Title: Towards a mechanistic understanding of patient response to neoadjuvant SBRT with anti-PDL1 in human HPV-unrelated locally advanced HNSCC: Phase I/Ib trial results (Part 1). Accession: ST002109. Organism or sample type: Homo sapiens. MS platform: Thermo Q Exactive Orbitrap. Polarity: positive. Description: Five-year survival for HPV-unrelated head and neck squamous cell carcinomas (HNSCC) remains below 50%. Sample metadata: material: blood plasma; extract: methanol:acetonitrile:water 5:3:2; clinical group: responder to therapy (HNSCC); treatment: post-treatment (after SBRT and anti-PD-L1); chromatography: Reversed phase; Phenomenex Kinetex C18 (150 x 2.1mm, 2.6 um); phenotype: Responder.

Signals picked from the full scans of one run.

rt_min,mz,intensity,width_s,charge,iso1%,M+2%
1.73,133.086,1.1e5,4,-,-,-
1.73,91.054,9.3e4,1,-,-,-
1.73,151.075,8.8e4,3,-,-,-
1.73,134.060,6.6e4,2,-,-,-
1.74,123.027,3.4e5,1,-,-,-
1.74,261.105,2.9e5,1,-,-,-
1.74,84.058,2.8e5,3,-,-,-
1.74,119.049,2.1e5,1,-,-,-
1.74,81.521,2.1e5,5,-,-,-
1.74,142.032,2.1e5,1,-,-,-
1.74,837.988,2.0e5,1,-,-,-
1.74,107.074,1.7e5,1,-,-,-
1.74,167.081,1.7e5,2,-,-,-
1.74,115.075,1.6e5,2,-,-,-
1.74,122.060,1.6e5,2,-,-,-
1.74,91.055,1.5e5,2,-,-,-
1.74,115.997,1.5e5,1,-,-,-
1.74,70.065,1.5e5,2,-,-,-
1.74,295.127,1.4e5,1,-,-,-
1.74,89.060,1.3e5,3,-,-,-
1.74,141.959,1.2e5,3,-,-,-
1.74,155.107,1.2e5,69,-,-,-
1.74,115.054,1.2e5,2,-,-,-
1.74,149.071,8.7e4,3,-,-,-
1.74,244.198,3.6e5,1,-,-,-
1.74,327.202,3.1e5,2,-,-,-
1.74,253.164,3.0e5,2,-,-,-
1.74,99.045,2.3e5,1,-,-,-
1.74,125.071,1.4e5,4,-,-,-
1.74,95.044,1.3e5,3,-,-,-
1.74,108.045,1.2e5,4,-,-,-
1.74,110.522,1.2e5,3,-,-,-
1.74,184.985,9.7e4,3,-,-,-
1.74,171.076,9.6e4,4,-,-,-
1.74,140.070,8.5e4,4,-,-,-
1.74,199.029,8.4e4,3,-,-,-
1.74,135.080,8.2e4,3,-,-,-
1.74,139.988,7.9e4,3,-,-,-
1.75,126.055,3.7e5,76,-,-,-
1.75,151.035,1.5e5,3,-,-,-
1.75,364.132,3.1e5,1,-,-,-
1.75,390.138,2.3e5,1,-,-,-
1.75,102.536,1.5e5,4,-,-,-
1.75,159.084,1.2e5,4,-,-,-
1.75,223.988,1.1e5,4,-,-,-
1.75,144.102,1.0e5,2,-,-,-
1.75,69.046,9.9e4,2,-,-,-
1.75,91.022,9.4e4,1,-,-,-
1.75,124.051,7.5e4,1,-,-,-
1.75,153.091,6.8e4,2,-,-,-
1.76,223.154,3.6e5,2,-,-,-
1.76,130.159,3.4e5,2,-,-,-
1.76,476.306,3.3e5,2,-,-,-
1.76,224.083,2.6e5,1,-,-,-
1.76,142.086,2.2e5,3,-,-,-
1.76,186.076,2.2e5,3,-,-,-
1.76,486.864,2.1e5,2,-,-,-
1.76,168.065,2.0e5,3,-,-,-
1.76,566.173,1.7e5,1,-,-,-
1.76,280.154,1.7e5,1,-,-,-
1.76,124.076,1.7e5,4,-,-,-
1.76,132.044,1.0e5,1,-,-,-
1.76,127.075,7.6e4,2,-,-,-
1.77,520.333,2.0e5,2,-,-,-
1.77,237.133,1.6e5,2,-,-,-
1.77,160.133,1.3e5,1,-,-,-
1.77,164.067,7.1e4,1,-,-,-
1.77,430.091,2.6e5,2,-,-,-
1.77,267.180,2.3e5,1,-,-,-
1.77,198.095,1.8e5,1,-,-,-
1.77,123.081,1.8e5,3,-,-,-
1.77,197.128,1.7e5,2,-,-,-
1.77,254.059,1.6e5,1,-,-,-
1.77,243.134,1.4e5,1,-,-,-
1.78,829.695,3.1e5,2,-,-,-
1.78,829.820,2.7e5,1,-,-,-
1.78,663.958,2.6e5,1,-,-,-
1.78,664.158,2.4e5,2,-,-,-
1.78,829.945,2.4e5,1,-,-,-
1.78,829.570,2.2e5,3,2,93,-
1.78,141.091,1.7e5,2,-,-,-
1.78,177.055,1.1e5,3,-,-,-
1.78,169.086,3.8e5,2,-,-,-
1.78,664.057,3.2e5,1,-,-,-
1.78,737.396,2.7e5,1,3,170,-
1.78,243.063,2.6e5,2,-,-,-
1.78,241.203,2.6e5,2,-,-,-
1.78,431.188,2.0e5,2,-,-,-
1.78,224.080,1.8e5,1,-,-,-
1.78,214.053,1.8e5,2,-,-,-
1.78,447.153,1.7e5,1,-,-,-
1.78,352.165,1.6e5,2,-,-,-
1.78,171.138,1.5e5,3,-,-,-
1.78,453.171,1.1e5,2,-,-,-
1.78,212.118,1.1e5,1,-,-,-
1.79,435.206,2.6e5,2,-,-,-
1.79,163.057,2.5e5,2,-,-,-
1.79,337.127,2.4e5,2,-,-,-
1.79,300.053,1.3e5,2,-,-,-
1.79,260.185,9.3e4,2,-,-,-
1.79,359.122,3.0e5,2,-,-,-
1.79,180.065,2.4e5,2,-,-,-
1.79,251.175,2.0e5,2,-,-,-
1.79,249.071,1.4e5,2,-,-,-
1.79,167.070,1.3e5,7,-,-,-
1.80,144.065,3.0e5,7,-,-,-
1.80,376.096,2.6e5,2,-,-,-
1.80,292.102,2.0e5,2,-,-,-
1.80,366.139,1.7e5,2,-,-,-
1.80,738.175,1.0e5,4,-,-,-
1.81,540.191,2.0e5,2,-,-,-
1.81,121.029,1.9e5,4,-,-,-
1.81,336.119,1.4e5,1,-,-,-
1.81,257.149,9.0e4,1,-,-,-
1.82,155.118,3.8e5,2,-,-,-
1.82,211.144,2.2e5,3,-,-,-
1.82,201.112,1.2e5,2,-,-,-
1.82,185.165,1.2e5,3,-,-,-
1.82,589.301,7.3e4,2,-,-,-
1.83,135.080,2.7e5,3,-,-,-
1.83,321.130,2.2e5,1,-,-,-
1.83,165.076,2.0e5,3,-,-,-
1.83,85.065,2.0e5,4,-,-,-
1.83,700.228,2.0e5,3,-,-,-
1.83,123.041,1.4e5,8,-,-,-
1.83,430.170,1.2e5,2,-,-,-
1.83,589.792,1.0e5,3,-,-,-
1.83,480.156,1.0e5,7,-,-,-
1.83,241.104,8.2e4,1,-,-,-
1.83,191.081,1.3e5,3,-,-,-
1.83,149.070,1.0e5,6,-,-,-
1.83,151.099,9.8e4,1,-,-,-
1.84,280.175,3.0e5,2,-,-,-
1.84,139.018,2.8e5,12,-,-,-
1.84,629.195,2.0e5,8,-,-,-
1.84,172.133,1.9e5,3,-,-,-
1.84,156.991,1.7e5,13,-,-,-
1.84,158.118,1.6e5,3,-,-,-
1.84,227.154,1.3e5,2,-,-,-
1.84,181.086,1.2e5,2,-,-,-
1.84,164.067,1.1e5,2,-,-,-
1.84,184.986,8.8e4,2,-,-,-
1.84,195.993,8.3e4,2,-,-,-
1.84,115.075,7.6e4,6,-,-,-
1.84,69.071,3.6e5,1,-,-,-
1.84,328.111,2.5e5,2,-,-,-
1.84,330.127,2.3e5,2,-,-,-
1.84,109.102,1.8e5,6,-,-,-
1.84,304.175,1.7e5,9,-,-,-
1.84,89.507,1.6e5,8,-,-,-
1.84,112.076,1.2e5,5,-,-,-
1.84,125.096,1.2e5,5,-,-,-
1.84,144.102,1.1e5,8,-,-,-
1.84,102.536,1.1e5,3,-,-,-
1.84,193.122,9.7e4,3,-,-,-
1.84,109.023,9.6e4,8,-,-,-
1.84,97.992,9.4e4,2,-,-,-
1.84,177.127,8.0e4,2,-,-,-
1.85,251.185,2.0e5,3,-,-,-
1.85,110.522,1.3e5,4,-,-,-
1.85,259.117,8.9e4,2,-,-,-
1.85,170.081,3.3e5,3,-,-,-
1.85,137.132,2.9e5,3,-,-,-
1.85,328.084,2.4e5,3,-,-,-
1.85,213.370,2.0e5,2,-,-,-
1.85,216.907,2.0e5,1,-,-,-
1.85,277.102,1.9e5,3,-,-,-
1.85,116.107,1.4e5,4,-,-,-
1.85,185.059,1.4e5,3,-,-,-
1.85,171.101,1.3e5,3,-,-,-
1.85,614.776,1.2e5,5,-,-,-
1.85,231.156,1.2e5,2,-,-,-
1.85,183.101,1.2e5,4,-,-,-
1.85,464.191,1.2e5,2,-,-,-
1.85,83.486,1.2e5,9,-,-,-
1.85,103.051,1.1e5,8,-,-,-
1.85,81.071,1.1e5,4,-,-,-
1.85,156.560,1.1e5,2,-,-,-
1.85,75.056,1.1e5,8,-,-,-
1.85,84.067,1.0e5,3,-,-,-
1.85,211.133,9.7e4,6,-,-,-
1.85,442.055,8.8e4,3,-,-,-
1.85,287.149,8.7e4,6,-,-,-
1.85,135.117,8.0e4,7,-,-,-
1.85,214.144,8.0e4,2,-,-,-
1.85,125.071,7.7e4,7,-,-,-
1.85,90.092,7.5e4,7,-,-,-
1.85,226.038,7.1e4,2,-,-,-
1.86,568.339,3.4e5,5,-,-,-
1.86,239.146,3.1e5,2,-,-,-
1.86,503.216,2.7e5,2,-,-,-
1.86,519.188,2.7e5,2,-,-,-
1.86,151.112,2.7e5,3,-,-,-
1.86,169.122,2.6e5,3,-,-,-
1.86,146.117,2.5e5,3,-,-,-
1.86,80.050,2.2e5,4,-,-,-
1.86,330.084,1.7e5,4,-,-,-
1.86,445.120,1.5e5,12,-,-,-
1.86,133.101,1.3e5,4,-,-,-
1.86,123.117,1.2e5,5,-,-,-
